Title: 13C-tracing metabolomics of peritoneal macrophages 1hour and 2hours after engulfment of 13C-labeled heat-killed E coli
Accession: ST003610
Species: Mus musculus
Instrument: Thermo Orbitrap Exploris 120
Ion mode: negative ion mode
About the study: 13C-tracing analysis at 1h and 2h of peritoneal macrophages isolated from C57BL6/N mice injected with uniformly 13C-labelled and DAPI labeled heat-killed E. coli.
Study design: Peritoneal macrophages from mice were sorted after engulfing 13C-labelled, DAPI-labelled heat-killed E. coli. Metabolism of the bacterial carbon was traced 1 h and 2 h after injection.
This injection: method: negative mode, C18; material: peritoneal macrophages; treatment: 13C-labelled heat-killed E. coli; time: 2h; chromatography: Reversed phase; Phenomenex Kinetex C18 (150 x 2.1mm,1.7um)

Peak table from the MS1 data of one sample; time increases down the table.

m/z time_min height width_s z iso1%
473.220 1.90 5.5e4 2 - -
313.115 1.91 3.4e5 9 - -
601.323 1.91 2.6e5 2 1 38
329.197 1.91 1.4e5 3 - -
256.192 1.91 1.3e5 2 - -
257.819 1.91 1.1e5 4 - -
282.208 1.91 5.0e5 2 1 16
223.118 1.91 4.3e5 11 - -
138.020 1.91 2.9e5 3 - -
569.366 1.91 1.9e5 9 - -
177.092 1.91 1.5e5 2 - -
287.223 1.91 1.5e5 4 - -
238.102 1.91 1.3e5 9 - -
584.384 1.91 7.8e4 4 - -
329.176 1.91 7.6e4 1 - -
125.899 1.91 6.0e4 8 - -
405.213 1.91 6.0e4 2 - -
373.242 1.91 5.9e4 6 - -
229.108 1.91 5.5e4 5 - -
309.153 1.92 2.4e5 2 - -
619.289 1.92 1.5e5 2 - -
305.033 1.92 1.1e5 9 - -
172.958 1.92 8.5e4 5 - -
311.223 1.92 5.5e4 2 - -
169.087 1.92 2.5e5 5 - -
150.002 1.92 1.8e5 2 - -
355.112 1.92 1.8e5 2 - -
307.159 1.92 1.1e5 1 - -
819.496 1.92 8.1e4 3 - -
196.134 1.92 8.1e4 1 - -
343.071 1.92 7.3e4 7 - -
97.328 1.92 7.1e4 3 - -
118.016 1.92 7.1e4 4 - -
345.192 1.92 7.0e4 3 - -
159.066 1.92 6.3e4 5 - -
238.913 1.92 6.2e4 5 - -
641.090 1.92 5.9e4 5 - -
502.112 1.92 5.4e4 3 - -
568.362 1.92 5.4e5 10 - -
329.233 1.92 3.9e5 2 1 28
277.144 1.92 3.4e5 2 1 16
195.811 1.92 1.7e5 4 - -
397.078 1.92 1.7e5 2 - -
365.140 1.92 1.4e5 2 - -
255.160 1.92 1.4e5 7 - -
309.170 1.92 1.2e5 4 - -
199.805 1.92 1.1e5 5 - -
490.130 1.92 1.1e5 5 - -
333.135 1.92 1.0e5 1 - -
147.019 1.92 9.6e4 12 - -
141.092 1.92 8.6e4 3 - -
808.513 1.92 7.4e4 2 - -
311.150 1.92 7.4e4 2 - -
285.065 1.92 7.0e4 2 - -
355.195 1.92 6.2e4 5 - -
378.301 1.92 5.6e4 2 - -
391.197 1.92 5.4e4 2 - -
194.987 1.93 3.0e5 2 - -
257.133 1.93 1.4e5 12 - -
323.107 1.93 1.3e5 1 - -
331.176 1.93 1.2e5 6 - -
162.104 1.93 1.1e5 8 - -
779.564 1.93 6.4e4 2 - -
197.808 1.93 1.9e5 5 - -
383.044 1.93 1.4e5 3 - -
155.866 1.93 9.9e4 7 - -
419.247 1.93 8.1e4 8 - -
552.367 1.93 6.6e4 5 - -
257.176 1.94 3.2e5 3 1 20
429.050 1.94 1.0e5 1 - -
219.088 1.94 9.5e4 11 - -
443.066 1.94 8.5e4 3 - -
97.328 1.94 8.5e4 1 - -
503.108 1.94 8.3e4 11 - -
321.174 1.94 2.1e5 1 - -
555.273 1.94 1.8e5 1 - -
519.354 1.94 8.6e4 2 - -
365.211 1.94 7.5e4 2 - -
411.094 1.95 3.7e5 2 1 23
292.203 1.95 2.9e5 2 - -
323.169 1.95 2.6e5 2 - -
583.381 1.95 2.6e5 11 - -
543.445 1.95 1.6e5 3 - -
217.854 1.95 1.3e5 8 - -
375.277 1.95 1.3e5 4 - -
482.254 1.95 1.1e5 9 - -
197.118 1.95 9.6e4 2 - -
135.045 1.95 9.6e4 3 - -
419.021 1.95 8.5e4 2 - -
415.234 1.95 7.9e4 3 - -
379.156 1.95 3.6e5 2 - -
369.127 1.95 2.8e5 2 - -
719.441 1.95 1.8e5 2 1 64
153.869 1.95 1.4e5 13 - -
451.087 1.95 1.4e5 2 - -
695.351 1.95 1.3e5 2 - -
211.134 1.95 1.2e5 7 - -
125.900 1.95 9.3e4 10 - -
77.792 1.95 9.0e4 1 - -
359.171 1.95 8.1e4 14 - -
93.824 1.95 7.8e4 4 - -
145.051 1.95 7.2e4 4 - -
236.105 1.96 4.3e5 2 - -
343.213 1.96 4.1e5 2 1 15
329.153 1.96 4.0e5 2 1 25
877.371 1.96 3.7e5 1 1 64
221.155 1.96 3.1e5 2 - -
645.327 1.96 1.1e5 1 - -
651.339 1.96 8.7e4 2 - -
389.237 1.96 8.5e4 10 - -
389.284 1.96 8.2e4 3 - -
355.107 1.96 7.4e4 2 - -
361.164 1.96 7.3e4 1 - -
521.118 1.96 6.2e4 6 - -
216.854 1.96 4.6e5 8 - -
558.333 1.96 1.5e5 9 - -
121.016 1.96 1.0e5 11 - -
417.089 1.96 7.9e4 3 - -
96.970 1.96 6.8e4 8 - -
270.208 1.96 4.3e5 2 - -
284.223 1.96 2.9e5 2 - -
161.914 1.96 1.8e5 10 - -
93.001 1.96 1.1e5 13 - -
285.171 1.96 9.9e4 7 - -
243.124 1.96 9.5e4 2 - -
221.067 1.96 8.1e4 1 - -
271.148 1.96 6.5e4 4 - -
435.242 1.96 5.4e4 2 - -
337.184 1.97 2.4e5 2 - -
501.111 1.97 1.9e5 13 - -
371.084 1.97 1.6e5 13 - -
212.131 1.97 1.2e5 8 - -
305.082 1.97 9.9e4 1 - -
101.061 1.97 8.9e4 2 - -
482.756 1.97 8.8e4 9 - -
409.262 1.97 8.0e4 2 - -
387.286 1.97 2.9e5 2 - -
405.268 1.97 2.8e5 14 - -
269.176 1.97 1.6e5 2 - -
291.160 1.97 1.5e5 2 - -
152.035 1.97 1.3e5 2 - -
177.095 1.97 8.9e4 8 - -
81.296 1.97 8.5e4 2 - -
199.170 1.97 7.4e4 3 - -
425.110 1.98 2.8e5 2 - -
383.143 1.98 2.4e5 2 - -
497.129 1.98 1.9e5 8 - -
709.366 1.98 1.8e5 2 1 51
248.080 1.98 1.3e5 3 - -
665.355 1.98 1.3e5 3 - -
651.376 1.98 1.3e5 1 - -
385.140 1.98 1.3e5 1 - -
251.114 1.98 1.2e5 5 - -
327.218 1.98 1.2e5 9 - -
963.407 1.98 1.2e5 1 - -
241.217 1.98 1.1e5 3 - -
816.532 1.98 7.9e4 2 - -
68.996 1.98 7.9e4 3 - -
768.548 1.98 6.5e4 2 - -
301.166 1.98 6.5e4 2 - -
393.172 1.98 2.7e5 2 - -
733.457 1.98 2.1e5 2 1 58
183.012 1.98 1.4e5 2 - -
499.126 1.98 1.2e5 4 - -
345.283 1.98 1.1e5 2 - -
547.422 1.98 7.1e4 2 - -
134.865 1.98 7.0e4 1 - -
323.190 1.99 2.9e5 2 - -
509.288 1.99 2.8e5 2 - -
831.595 1.99 8.0e4 4 - -
749.532 1.99 8.6e4 2 - -
485.279 2.00 3.4e5 1 - -
341.091 2.00 1.5e5 11 - -
155.108 2.00 9.1e4 5 - -
904.466 2.00 8.0e4 3 - -
330.237 2.00 7.5e4 1 - -
311.981 2.00 7.1e4 5 - -
443.258 2.00 6.9e4 3 - -
431.320 2.00 5.9e4 2 - -
529.305 2.00 1.6e5 2 - -
345.192 2.00 1.0e5 2 - -
455.276 2.00 1.0e5 4 - -
135.945 2.00 8.8e4 8 - -
349.202 2.00 8.2e4 2 - -
513.237 2.00 5.9e4 4 - -
71.014 2.00 5.4e4 3 - -
439.125 2.01 2.4e5 1 - -
289.054 2.01 1.8e5 1 - -
215.051 2.01 1.7e5 2 - -
397.158 2.01 1.6e5 2 - -
723.382 2.01 1.2e5 2 - -
134.897 2.01 1.1e5 2 - -
297.047 2.01 1.1e5 3 - -
468.233 2.01 9.4e4 2 - -
447.236 2.01 9.2e4 2 - -
531.248 2.01 8.4e4 6 - -
191.108 2.01 8.1e4 2 - -
845.675 2.01 8.0e4 3 - -
367.232 2.01 7.5e4 2 - -
96.020 2.01 5.4e4 3 - -
83.025 2.01 4.5e5 2 - -
271.192 2.01 3.3e5 2 - -
473.403 2.01 3.3e5 2 1 26
911.460 2.01 1.9e5 6 - -
747.473 2.01 1.7e5 3 - -
407.187 2.01 1.2e5 3 - -
805.579 2.01 1.1e5 5 - -
817.580 2.01 7.1e4 3 - -
341.044 2.01 4.3e5 3 - -
524.299 2.01 2.4e5 2 - -
343.041 2.01 1.8e5 2 - -
403.195 2.01 1.7e5 2 - -
366.087 2.01 1.7e5 2 1 37
919.960 2.01 1.3e5 5 - -
449.312 2.01 1.1e5 2 - -
305.067 2.02 4.4e5 3 - -
284.223 2.02 1.2e5 1 - -
125.900 2.02 9.3e4 2 - -
390.329 2.02 9.1e4 2 - -
299.186 2.02 1.8e5 2 - -
185.155 2.02 1.6e5 2 - -
161.022 2.02 1.5e5 10 - -
812.581 2.02 1.4e5 8 - -
134.865 2.02 9.1e4 3 - -
409.262 2.02 8.7e4 1 - -
208.984 2.02 6.4e4 5 - -
305.176 2.03 3.2e5 2 - -
229.145 2.03 1.8e5 3 - -
389.287 2.03 1.7e5 4 - -
287.223 2.03 1.5e5 3 - -
395.239 2.03 1.2e5 9 - -
858.679 2.03 9.4e4 8 - -
219.088 2.03 8.8e4 4 - -
480.119 2.03 6.1e4 3 - -
142.020 2.03 6.0e4 2 - -
347.094 2.03 4.6e5 11 - -
237.150 2.03 3.1e5 2 - -
353.215 2.03 2.9e5 2 - -
422.149 2.03 2.2e5 5 - -
411.234 2.03 1.6e5 5 - -
872.694 2.03 1.4e5 4 - -
355.107 2.03 1.1e5 3 - -
738.508 2.03 1.1e5 4 - -
445.248 2.03 1.0e5 3 - -
795.923 2.03 9.5e4 2 - -
335.223 2.03 8.6e4 2 - -
847.646 2.03 8.4e4 4 - -
357.228 2.03 8.0e4 2 - -
185.082 2.03 6.0e4 2 - -
224.028 2.04 3.1e5 2 - -
967.519 2.04 9.6e4 2 - -
445.187 2.04 2.3e5 1 - -
321.211 2.04 1.9e5 2 - -
225.150 2.04 1.1e5 8 - -
165.019 2.04 1.1e5 18 - -
285.065 2.04 1.1e5 5 - -
68.996 2.04 8.8e4 2 - -
425.258 2.05 4.2e5 2 - -
283.192 2.05 2.5e5 2 - -
351.221 2.05 2.1e5 2 - -
492.346 2.05 1.4e5 5 - -
746.514 2.05 1.3e5 8 - -
393.223 2.05 1.1e5 2 - -
413.174 2.05 8.1e4 4 - -
349.091 2.05 2.5e5 7 - -
358.127 2.05 1.4e5 2 - -
384.178 2.05 1.2e5 5 - -
819.496 2.05 1.1e5 5 - -
371.226 2.05 1.0e5 9 - -
351.217 2.05 1.0e5 2 - -
185.028 2.05 9.6e4 4 - -
407.060 2.05 8.5e4 4 - -
740.635 2.05 7.5e4 2 - -
501.220 2.05 6.8e4 1 - -
773.911 2.05 6.7e4 2 - -
489.278 2.05 4.1e5 2 1 33
871.691 2.05 2.6e5 8 - -
911.963 2.05 2.5e5 2 2 76
778.560 2.05 2.0e5 8 - -
767.418 2.05 1.5e5 2 - -
80.002 2.05 1.0e5 29 - -
814.561 2.05 9.4e4 4 - -
347.226 2.05 9.0e4 2 - -
781.420 2.05 8.0e4 3 - -
765.913 2.06 5.3e5 6 1 46
903.463 2.06 4.1e5 2 2 102
408.269 2.06 2.9e5 5 - -
826.561 2.06 2.3e5 14 - -
160.936 2.06 2.0e5 17 - -
919.459 2.06 1.9e5 3 - -
93.824 2.06 1.9e5 7 - -
342.173 2.06 1.9e5 4 - -
857.675 2.06 1.7e5 11 - -
470.287 2.06 1.5e5 2 - -
445.138 2.06 1.5e5 14 - -
444.198 2.06 1.4e5 12 - -
794.570 2.06 1.4e5 4 - -
749.532 2.06 1.4e5 4 - -
852.576 2.06 1.3e5 8 - -
287.186 2.06 1.3e5 2 - -
417.090 2.06 1.3e5 6 - -
812.970 2.06 1.1e5 4 - -
869.610 2.06 7.1e4 3 - -
118.933 2.06 6.7e4 4 - -
195.139 2.06 3.6e5 1 - -
431.220 2.06 3.3e5 2 1 37
66.010 2.06 1.6e5 6 - -
448.167 2.06 1.5e5 5 - -
758.578 2.06 1.1e5 2 - -
341.167 2.06 8.4e4 2 - -
375.277 2.07 4.1e5 6 - -
967.017 2.07 1.8e5 10 - -
783.901 2.07 1.5e5 5 - -
185.118 2.07 8.0e4 6 - -
818.592 2.07 3.4e5 13 - -
223.134 2.07 2.8e5 2 - -
312.117 2.07 1.9e5 3 - -
957.510 2.07 1.2e5 4 2 110
910.454 2.07 9.4e4 2 - -
732.482 2.07 8.0e4 2 - -
557.461 2.07 7.3e4 1 - -
757.915 2.08 3.5e5 7 2 87
844.607 2.08 2.5e5 8 - -
371.244 2.08 2.4e5 3 - -
787.926 2.08 2.4e5 9 - -
419.283 2.08 2.2e5 11 - -
804.575 2.08 2.1e5 3 1 71
867.595 2.08 1.5e5 8 - -
830.592 2.08 1.3e5 10 - -
363.275 2.08 1.2e5 3 - -
343.231 2.08 1.0e5 4 - -
748.569 2.08 4.4e5 13 1 30
169.123 2.08 3.7e5 2 - -
375.257 2.08 3.0e5 9 - -
966.514 2.08 2.2e5 7 - -
389.335 2.08 2.1e5 3 - -
359.120 2.08 2.0e5 3 - -
865.579 2.08 1.7e5 9 - -
372.139 2.08 1.6e5 4 - -
827.564 2.08 1.6e5 9 - -
136.893 2.08 1.5e5 4 - -
112.999 2.08 1.1e5 11 - -
353.182 2.08 9.5e4 4 - -
417.268 2.09 3.5e5 12 - -
357.247 2.09 3.0e5 12 - -
430.182 2.09 2.8e5 11 1 43
299.223 2.09 2.8e5 2 - -
207.139 2.09 2.3e5 3 - -
421.263 2.09 2.2e5 8 - -
93.824 2.09 2.1e5 2 - -
351.189 2.09 1.6e5 8 - -
802.559 2.09 1.6e5 10 - -
868.606 2.09 1.5e5 10 - -
299.081 2.09 1.5e5 10 - -
297.207 2.09 1.5e5 3 - -
780.919 2.09 1.4e5 3 - -
784.404 2.09 1.3e5 5 2 112
513.238 2.09 1.2e5 8 - -
335.223 2.09 1.1e5 2 - -
501.220 2.09 9.5e4 3 - -
403.252 2.09 2.9e5 12 - -
958.517 2.09 2.4e5 4 2 89
788.428 2.09 2.1e5 7 - -
147.959 2.09 1.4e5 5 - -
135.043 2.09 1.4e5 15 - -
806.498 2.09 1.3e5 7 - -
827.600 2.09 1.2e5 7 - -
187.098 2.09 1.1e5 6 - -
121.016 2.09 1.1e5 2 - -
199.170 2.09 9.5e4 6 - -
241.181 2.10 5.0e5 5 - -
373.135 2.10 1.5e5 6 - -
160.038 2.10 1.5e5 8 - -
372.294 2.10 1.4e5 4 - -
526.203 2.10 1.4e5 12 - -
775.904 2.10 1.3e5 2 2 101
147.019 2.10 1.1e5 4 - -
817.535 2.10 8.9e4 2 - -
766.415 2.10 5.2e5 6 - -
852.612 2.10 2.2e5 6 - -
93.021 2.10 1.6e5 95 - -
541.305 2.10 1.4e5 1 - -
219.088 2.10 1.1e5 4 - -
97.579 2.10 1.1e5 4 - -
528.255 2.10 1.0e5 5 - -
87.393 2.10 9.2e4 3 - -
87.801 2.10 8.5e4 4 - -
631.516 2.10 3.2e5 2 - -
809.517 2.10 1.7e5 9 - -
385.171 2.10 1.6e5 8 - -
596.393 2.10 1.4e5 6 - -
523.295 2.10 1.4e5 3 - -
495.300 2.10 1.3e5 3 - -
678.451 2.10 1.2e5 3 - -
329.233 2.10 8.5e4 3 - -
571.327 2.11 2.4e5 2 - -
384.175 2.11 2.0e5 11 - -
742.539 2.11 1.6e5 2 - -
134.865 2.11 1.2e5 4 - -
240.077 2.11 1.2e5 3 - -
